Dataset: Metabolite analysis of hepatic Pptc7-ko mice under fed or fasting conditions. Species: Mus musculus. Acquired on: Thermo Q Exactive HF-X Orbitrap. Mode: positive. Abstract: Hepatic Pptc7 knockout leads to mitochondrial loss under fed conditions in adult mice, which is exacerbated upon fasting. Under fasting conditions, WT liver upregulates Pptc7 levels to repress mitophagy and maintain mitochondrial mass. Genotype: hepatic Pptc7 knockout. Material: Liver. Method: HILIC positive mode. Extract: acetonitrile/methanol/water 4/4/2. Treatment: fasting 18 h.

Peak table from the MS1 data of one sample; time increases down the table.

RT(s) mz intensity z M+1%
724 329.1107 8.0e5 - -
724 367.0669 5.5e5 - -
724 806.8055 4.6e5 1 15
724 138.9195 3.3e5 - -
724 418.8931 2.9e5 - -
724 516.8711 2.8e5 - -
724 405.0226 2.8e5 - -
724 356.8553 9.3e5 - -
724 137.0440 6.2e5 - -
724 454.8320 5.7e5 - -
724 136.8354 4.8e5 - -
724 552.8093 4.1e5 - -
724 320.9156 3.9e5 - -
724 650.7862 3.4e5 - -
724 392.8320 3.0e5 - -
724 614.8494 2.8e5 - -
725 594.8775 1.9e6 1 15
725 692.8545 6.7e5 1 21
725 312.0610 3.7e5 - -
725 790.8311 3.2e5 - -
725 274.9095 1.8e6 1 5
725 358.8532 2.5e5 - -
726 578.9036 1.8e6 1 13
726 676.8808 5.4e5 1 19
726 319.8946 5.4e5 - -
726 438.8582 5.1e5 - -
726 296.0870 4.6e5 - -
726 774.8572 3.1e5 - -
726 536.8352 2.9e5 - -
727 176.1281 1.7e6 1 10
727 196.8779 1.5e6 - -
727 294.8549 3.6e5 - -
727 340.8814 1.3e6 1 7
727 660.9067 7.2e5 - -
727 221.9177 3.8e5 - -
727 198.1101 3.4e5 - -
727 454.1708 3.0e5 - -
727 376.8581 3.0e5 - -
727 758.8831 2.8e5 - -
727 198.8761 2.6e5 - -
727 401.8980 2.5e5 - -
728 562.9297 1.9e6 1 15
728 161.9928 9.1e5 - -
728 422.8843 6.0e5 - -
728 520.8613 3.3e5 - -
728 602.8646 2.7e5 - -
728 258.9357 2.0e6 1 5
728 324.9074 1.7e6 - -
728 158.9220 1.5e6 - -
728 644.9325 7.9e5 1 18
728 278.8810 4.7e5 - -
728 504.8873 4.4e5 - -
728 303.9208 3.9e5 - -
728 726.9358 3.6e5 - -
728 742.9095 3.5e5 - -
728 280.0920 2.5e5 - -
729 546.9558 2.4e6 1 16
729 285.9757 2.2e6 - -
729 286.9700 2.2e6 1 7
729 628.9587 1.1e6 1 21
729 406.9106 8.8e5 - -
729 710.9619 5.1e5 1 22
729 586.8904 3.3e5 - -
729 668.8938 3.0e5 - -
729 360.8841 2.7e5 - -
730 123.0555 2.9e6 - -
730 114.0665 1.7e6 - -
730 78.9563 1.6e6 - -
730 123.9410 6.9e5 - -
730 488.9136 5.6e5 1 13
730 270.9566 2.6e5 - -
730 180.9040 1.5e6 - -
730 205.9439 4.8e5 - -
730 146.9256 3.9e5 - -
731 242.9619 2.9e6 - -
731 287.9467 5.9e5 1 8
731 570.9169 5.2e5 - -
731 652.9199 3.3e5 - -
731 612.9848 1.9e6 1 15
731 183.9747 7.5e5 - -
731 107.9672 7.0e5 - -
731 262.9070 6.8e5 - -
731 761.0171 6.6e5 1 20
731 776.9912 4.4e5 1 24
731 792.9643 3.2e5 - -
731 451.9529 2.5e5 - -
733 597.0110 2.9e6 1 16
733 308.9335 2.9e6 1 6
733 142.9481 1.9e6 - -
733 228.0219 1.6e6 1 8
733 390.9365 1.5e6 1 11
733 679.0140 1.4e6 1 18
733 554.9430 1.0e6 1 8
733 685.4357 1.0e6 1 38
733 694.9879 9.1e5 1 18
733 636.9461 6.4e5 1 21
733 148.9934 4.5e5 - -
733 254.9828 4.2e5 - -
733 328.9361 4.2e5 - -
733 136.0482 4.1e5 - -
733 843.0202 3.3e5 - -
733 369.9498 3.2e5 - -
733 292.9595 3.2e6 1 5
733 374.9627 1.7e6 1 8
733 456.9658 1.1e6 1 13
733 472.9399 9.9e5 - -
733 538.9692 9.1e5 1 12
733 271.9729 7.4e5 - -
733 620.9721 6.2e5 1 16
733 189.9698 5.4e5 - -
733 168.0995 4.8e5 - -
733 344.9102 3.5e5 - -
733 718.9491 3.2e5 - -
733 702.9748 3.0e5 - -
733 262.9818 3.0e5 - -
733 266.9230 2.9e5 - -
733 353.9758 2.8e5 - -
734 164.9301 1.7e6 - -
734 114.0665 1.4e6 - -
734 246.9331 6.5e5 - -
734 140.0682 4.3e5 - -
734 250.9490 3.2e5 - -
734 344.9844 3.2e5 - -
734 270.9776 3.1e5 - -
735 78.9563 1.1e6 - -
742 389.1319 1.2e6 1 12
742 411.1139 3.0e5 1 13
746 111.0557 3.7e5 - -
747 223.0746 1.5e6 1 6
747 88.0763 1.4e6 1 5
747 162.1124 1.0e6 1 7
747 106.0867 6.3e5 - -
747 204.1231 5.0e5 - -
747 101.0714 4.0e5 - -
747 276.1554 3.8e5 1 11
747 138.0581 3.7e5 - -
747 230.2478 2.6e5 1 15
748 74.0971 8.5e5 - -
748 125.9380 4.4e5 - -
748 74.0607 4.3e5 - -
748 134.1176 5.9e5 - -
748 105.1108 2.9e5 - -
748 144.9822 2.5e5 - -
749 86.9092 2.3e6 - -
750 79.9903 1.3e6 - -
750 277.0828 1.2e6 - -
750 293.0566 5.0e5 - -
750 185.9596 2.7e5 - -
751 101.0601 1.9e6 - -
751 222.0549 3.6e5 - -
752 198.0891 2.8e5 - -
753 86.9092 1.8e6 - -
753 159.1047 2.9e5 - -
754 182.1150 1.7e6 1 11
754 114.0665 1.4e6 - -
754 101.0602 2.5e6 1 5
754 160.2639 2.2e6 - -
754 219.1341 2.9e5 - -
755 160.0011 2.1e6 - -
755 160.0265 6.3e5 - -
755 160.0957 5.9e5 - -
755 160.2681 4.0e5 - -
755 276.1916 3.4e5 - -
756 160.6353 3.4e5 - -
757 160.6305 1.3e6 - -
757 159.6384 1.3e6 - -
757 222.0049 3.8e5 - -
757 428.0367 2.5e5 - -
757 238.1107 2.5e5 - -
758 335.0637 3.6e5 - -
759 160.2645 1.9e6 - -
759 160.0045 6.8e5 - -
759 186.0524 3.9e5 - -
760 314.0747 1.9e6 1 8
760 118.1229 4.7e5 - -
760 336.0567 3.9e5 - -
761 181.0284 1.8e6 - -
761 663.4538 1.5e6 1 45
761 124.0871 5.9e5 - -
761 272.0175 3.0e5 - -
761 780.5511 2.9e5 1 58
762 241.1295 2.8e5 - -
762 74.0971 1.0e6 - -
762 138.0580 5.8e5 - -
762 101.0714 3.9e5 - -
763 74.0607 4.9e5 - -
763 116.0709 2.5e5 - -
764 160.0008 7.8e5 - -
764 225.2073 5.0e5 1 15
764 274.2739 4.4e5 - -
764 111.0920 3.4e5 - -
764 185.9595 2.5e5 - -
766 288.2895 2.7e5 1 21
767 721.5069 5.3e5 1 47
767 111.0556 4.6e5 - -
767 90.0919 3.7e5 - -
768 101.0714 4.6e5 - -
769 129.1023 3.1e5 - -
770 69.0454 2.9e5 - -
772 116.1073 3.5e5 - -
